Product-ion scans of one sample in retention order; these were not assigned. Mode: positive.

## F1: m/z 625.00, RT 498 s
#m/z (Th)|INTENSITY
401.2512|100.00
402.2550|18.99
411.1994|16.83
459.2562|16.67
615.3154|15.47
485.2521|12.84
328.3008|11.69
185.1539|10.60
497.2351|9.49
335.2198|8.06
279.0943|7.81
201.0466|7.70
314.2848|7.17
207.0658|6.95
84.9598|6.45
265.1071|6.42
316.3003|6.40
317.1737|6.33
333.2045|6.15
326.2847|5.87
391.2465|5.24
210.0876|4.82

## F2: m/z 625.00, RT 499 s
#m/z (Th)|INTENSITY
401.2510|100.00
411.2002|33.28
459.2557|25.98
485.2520|21.84
328.3006|21.52
497.2360|20.30
279.0941|17.55
402.2549|17.33
317.1733|16.72
201.0475|16.67
615.3138|16.66
335.2202|15.65
84.9599|13.81
314.2851|13.44
207.0662|13.16
185.1541|12.71
265.1076|11.98
333.2045|11.36
316.3002|11.32
326.2844|11.06
210.0879|10.40
519.2606|8.94

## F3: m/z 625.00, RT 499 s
#m/z (Th)|INTENSITY
401.2509|100.00
411.1995|58.40
459.2571|38.65
317.1740|38.40
328.3001|37.26
497.2356|36.28
279.0935|33.23
485.2510|31.69
201.0466|31.49
265.1076|27.78
335.2184|26.56
207.0664|24.41
84.9599|23.57
314.2847|22.95
333.2048|22.12
316.3004|20.95
326.2848|20.76
615.3176|19.86
210.0871|16.60
391.2443|15.61
119.0858|15.41
133.0999|15.05

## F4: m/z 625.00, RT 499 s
#m/z (Th)|INTENSITY
411.2003|100.00
401.2516|82.86
328.3006|75.34
497.2365|70.17
317.1730|69.58
279.0935|60.64
207.0662|57.62
201.0473|55.57
335.2194|55.47
314.2858|54.15
265.1078|53.66
459.2563|52.00
84.9601|45.07
316.3009|43.26
485.2529|41.72
333.2039|39.23
326.2858|38.65
210.0866|32.03
105.0709|30.49
91.0547|29.54
381.2609|29.54
133.1005|29.37

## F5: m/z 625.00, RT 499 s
#m/z (Th)|INTENSITY
411.1996|100.00
497.2366|95.61
328.3004|90.38
201.0470|80.66
279.0945|77.64
314.2852|76.66
317.1736|76.61
265.1078|65.87
381.2606|65.14
316.3000|62.79
84.9602|61.38
207.0667|60.45
335.2194|56.98
333.2038|48.85
326.2851|48.46
417.2818|41.33
401.2491|40.99
459.2590|40.80
91.0549|38.94
517.2789|38.35
133.1011|37.38
149.0231|36.99

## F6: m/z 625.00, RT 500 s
#m/z (Th)|INTENSITY
381.2616|100.00
279.0937|94.73
497.2354|93.70
201.0478|89.94
328.2999|87.16
411.2008|83.98
316.2997|78.12
265.1071|73.39
314.2853|69.14
207.0654|68.85
84.9600|66.21
317.1729|62.89
333.2031|62.16
335.2187|58.45
326.2847|57.37
517.2769|52.83
417.2796|47.61
489.3007|45.00
210.0871|44.04
149.0248|40.48
133.1010|39.36
91.0545|38.75

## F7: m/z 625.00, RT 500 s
#m/z (Th)|INTENSITY
445.2753|100.00
381.2610|92.14
497.2364|86.38
328.2999|77.10
201.0475|74.66
279.0942|74.46
265.1075|69.92
316.3001|64.75
411.2025|59.08
517.2787|57.03
207.0659|55.71
314.2856|51.86
84.9603|51.03
333.2040|50.49
326.2846|44.58
617.3320|38.43
335.2203|38.06
489.2998|37.16
317.1739|34.50
91.0548|34.45
417.2810|34.30
149.0243|33.72

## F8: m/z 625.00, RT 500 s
#m/z (Th)|INTENSITY
445.2770|100.00
381.2619|35.38
497.2365|33.08
201.0467|31.91
279.0938|29.39
265.1077|28.66
328.2999|28.59
207.0662|21.35
84.9603|20.61
446.2801|19.32
314.2842|19.26
316.2998|19.18
617.3312|17.74
517.2773|16.61
333.2028|16.36
335.2198|15.77
326.2847|15.73
185.1536|15.22
210.0870|14.60
489.3007|13.84
149.0243|13.61
447.2761|13.60

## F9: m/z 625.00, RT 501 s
#m/z (Th)|INTENSITY
445.2772|100.00
446.2806|21.25
497.2362|17.60
265.1080|14.61
185.1535|13.99
328.3010|13.62
381.2617|13.37
207.0655|11.94
279.0937|10.94
201.0470|10.87
316.3016|9.96
617.3312|9.19
314.2854|9.09
84.9598|8.81
333.2037|8.76
210.0867|7.88
447.2787|7.36
411.2046|6.83
517.2778|6.75
335.2188|6.40
290.2854|6.21
326.2847|5.64

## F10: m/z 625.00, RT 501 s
#m/z (Th)|INTENSITY
445.2773|100.00
446.2809|22.13
185.1539|15.61
497.2367|11.47
265.1076|8.34
328.2995|6.43
201.0464|5.92
447.2795|5.68
210.0868|5.66
207.0658|5.29
279.0945|5.11
381.2609|5.06
529.2784|4.84
314.2851|4.60
617.3318|4.54
84.9600|4.39
333.2028|4.38
316.3004|4.23

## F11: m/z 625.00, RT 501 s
#m/z (Th)|INTENSITY
445.2776|100.00
446.2809|22.08
185.1540|15.00
497.2366|8.66
529.2780|5.59
265.1079|5.45
447.2804|4.52
210.0865|4.11
328.3009|4.11
201.0468|4.08

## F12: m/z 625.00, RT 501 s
#m/z (Th)|INTENSITY
445.2767|100.00
446.2803|21.50
185.1535|14.25
497.2362|7.93
529.2764|5.39

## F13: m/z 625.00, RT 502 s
#m/z (Th)|INTENSITY
445.2774|100.00
446.2812|21.68
185.1537|14.47
497.2365|7.32
529.2758|5.18
447.2818|4.08

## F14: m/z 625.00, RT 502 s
#m/z (Th)|INTENSITY
445.2775|100.00
446.2805|21.41
185.1538|14.78
497.2360|7.83
327.1681|5.76
529.2766|5.75
503.2831|4.20

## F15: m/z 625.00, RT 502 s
#m/z (Th)|INTENSITY
445.2774|100.00
446.2810|21.45
185.1537|15.01
327.1682|10.30
497.2356|9.71
529.2775|5.48
503.2846|5.14
265.1074|4.43
447.2813|4.22

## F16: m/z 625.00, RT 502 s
#m/z (Th)|INTENSITY
445.2774|100.00
446.2811|21.24
327.1682|19.02
185.1537|15.16
497.2362|11.13
265.1076|6.51
503.2854|6.42
342.1803|6.16
279.0933|5.45
201.0470|5.27
328.3002|5.08
529.2773|4.88
207.0668|4.71
447.2799|4.65
397.1845|4.50
316.3009|4.26
412.3219|4.16
210.0865|4.10
84.9603|4.10

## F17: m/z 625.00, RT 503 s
#m/z (Th)|INTENSITY
445.2770|100.00
327.1685|34.11
446.2812|19.32
497.2367|15.11
185.1533|14.75
412.3208|13.17
342.1793|11.69
265.1073|11.22
201.0464|9.15
279.0942|8.95
503.2849|8.58
328.2997|8.19
207.0653|8.04
316.3003|7.71
84.9599|7.65
335.2206|7.07
397.1843|6.96
314.2845|6.63
223.1088|6.29
529.2770|5.85
328.1723|5.82
447.2775|5.60

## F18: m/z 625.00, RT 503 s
#m/z (Th)|INTENSITY
445.2765|100.00
327.1683|59.67
412.3211|35.08
265.1084|25.51
342.1790|22.55
497.2358|22.25
446.2807|21.90
279.0937|21.26
201.0470|19.37
328.3000|17.11
185.1531|16.76
207.0658|16.38
397.1851|15.09
316.2993|13.96
84.9599|13.77
335.2205|13.72
314.2850|13.07
223.1086|12.30
503.2860|11.60
381.2617|11.16
91.0544|10.07
413.3254|9.14

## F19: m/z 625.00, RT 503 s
#m/z (Th)|INTENSITY
445.2768|100.00
327.1680|95.21
412.3207|74.71
265.1075|50.29
342.1795|42.14
497.2369|41.92
279.0939|41.87
201.0465|40.80
84.9600|36.50
207.0654|34.94
381.2614|33.52
328.2995|33.23
335.2198|32.81
316.3002|29.08
397.1845|28.76
314.2847|25.54
256.1703|23.67
333.2049|23.16
489.2996|22.60
185.1535|22.46
326.2846|21.57
149.0235|20.89

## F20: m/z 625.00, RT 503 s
#m/z (Th)|INTENSITY
489.3033|100.00
412.3206|79.30
327.1682|77.20
381.2618|75.44
265.1072|70.12
429.1891|70.07
279.0930|59.67
445.2759|57.86
207.0662|54.30
201.0468|53.22
497.2368|45.90
328.3005|45.51
335.2191|45.51
342.1800|41.70
84.9600|39.21
256.1705|38.45
149.0245|35.35
573.3049|34.52
316.2999|34.42
314.2842|33.84
621.4190|31.76
185.1542|30.59

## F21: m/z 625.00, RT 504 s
#m/z (Th)|INTENSITY
489.3033|100.00
429.1889|56.93
381.2612|41.77
573.3043|30.66
265.1076|27.44
201.0477|26.51
207.0658|25.93
412.3210|25.27
279.0938|23.44
490.3077|22.92
185.1538|22.01
335.2201|20.65
497.2367|20.62
328.3004|19.95
327.1694|18.95
84.9602|18.84
316.3018|18.04
256.1707|16.66
621.4173|15.75
430.1957|14.89
507.3282|14.11
149.0237|14.06

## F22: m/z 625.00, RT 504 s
#m/z (Th)|INTENSITY
489.3033|100.00
429.1890|43.90
490.3065|24.87
573.3027|21.04
185.1536|20.46
381.2606|20.28
265.1076|13.67
207.0658|12.67
201.0468|12.07
279.0937|11.82
328.2995|9.78
497.2358|9.61
430.1938|9.03
621.4187|9.01
84.9599|8.96
507.3304|8.62
335.2187|8.25
149.0238|8.09
425.2875|7.62
314.2838|7.32
316.2997|7.09
412.3217|6.93

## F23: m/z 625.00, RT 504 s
#m/z (Th)|INTENSITY
489.3029|100.00
429.1882|35.42
490.3063|24.41
185.1536|20.58
573.3028|15.73
381.2611|11.32
265.1073|7.95
207.0653|7.52
430.1922|7.34
497.2360|7.17
425.2874|6.87
201.0465|6.10
621.4164|5.88
279.0941|5.35
328.3006|5.30
149.0238|5.12
491.3053|5.07
335.2191|4.86
84.9602|4.41
574.3079|4.24
507.3286|4.15
173.0603|4.03

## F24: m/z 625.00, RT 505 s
#m/z (Th)|INTENSITY
489.3032|100.00
429.1886|27.39
490.3071|24.37
185.1536|20.91
573.3028|11.24
381.2613|6.51
207.0655|5.96
430.1923|5.81
425.2871|5.76
497.2361|5.26
265.1078|4.67
491.3073|4.41
621.4179|4.24
201.0471|4.20
279.0934|4.18

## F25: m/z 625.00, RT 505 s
#m/z (Th)|INTENSITY
489.3034|100.00
490.3070|23.50
429.1883|21.06
185.1538|20.84
573.3038|7.84
497.2363|4.89
207.0655|4.78
430.1919|4.50
491.3075|4.42
425.2870|4.36
621.4179|4.03

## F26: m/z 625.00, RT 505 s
#m/z (Th)|INTENSITY
489.3035|100.00
490.3075|23.62
185.1539|20.39
429.1888|18.05
497.2365|5.90
573.3038|5.70
207.0657|4.78
621.4183|4.75
491.3076|4.61
425.2876|4.45

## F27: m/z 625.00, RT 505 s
#m/z (Th)|INTENSITY
489.3031|100.00
490.3071|23.00
185.1537|21.75
429.1887|14.90
497.2366|8.44
621.4180|6.74
207.0657|4.73
491.3080|4.54
265.1077|4.09
573.3026|4.01

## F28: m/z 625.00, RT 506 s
#m/z (Th)|INTENSITY
489.3037|100.00
490.3077|23.36
185.1537|20.75
429.1889|13.04
497.2363|12.61
621.4186|10.89
210.0870|6.40
207.0657|5.52
491.3079|4.68
265.1078|4.34
328.3007|4.32

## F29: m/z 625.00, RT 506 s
#m/z (Th)|INTENSITY
489.3036|100.00
490.3070|22.35
497.2360|22.22
185.1538|20.59
621.4183|19.92
429.1888|13.06
210.0867|11.71
207.0657|7.76
328.3013|6.88
201.0471|6.26
265.1073|6.06
543.2614|6.00
279.0941|5.86
622.4227|5.36
149.0242|5.24
84.9601|4.87
491.3063|4.68
547.3104|4.39
498.2402|4.36

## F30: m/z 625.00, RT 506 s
#m/z (Th)|INTENSITY
489.3032|100.00
621.4179|42.94
497.2357|40.72
185.1537|21.50
490.3057|20.87
210.0865|20.70
429.1880|17.85
207.0661|13.68
279.0934|12.54
622.4214|12.24
201.0470|11.54
617.3293|10.71
265.1074|10.20
328.2997|10.13
498.2391|8.30
84.9600|8.29
149.0234|8.24
543.2565|7.56
347.2190|6.37
351.1792|5.72
316.2991|5.70
547.3090|5.60

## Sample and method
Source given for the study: cover crops
Run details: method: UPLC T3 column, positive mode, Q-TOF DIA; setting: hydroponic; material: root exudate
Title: CoverCrop RootExudates LCMS/MS DIA
Tags: cover crops, root exudates
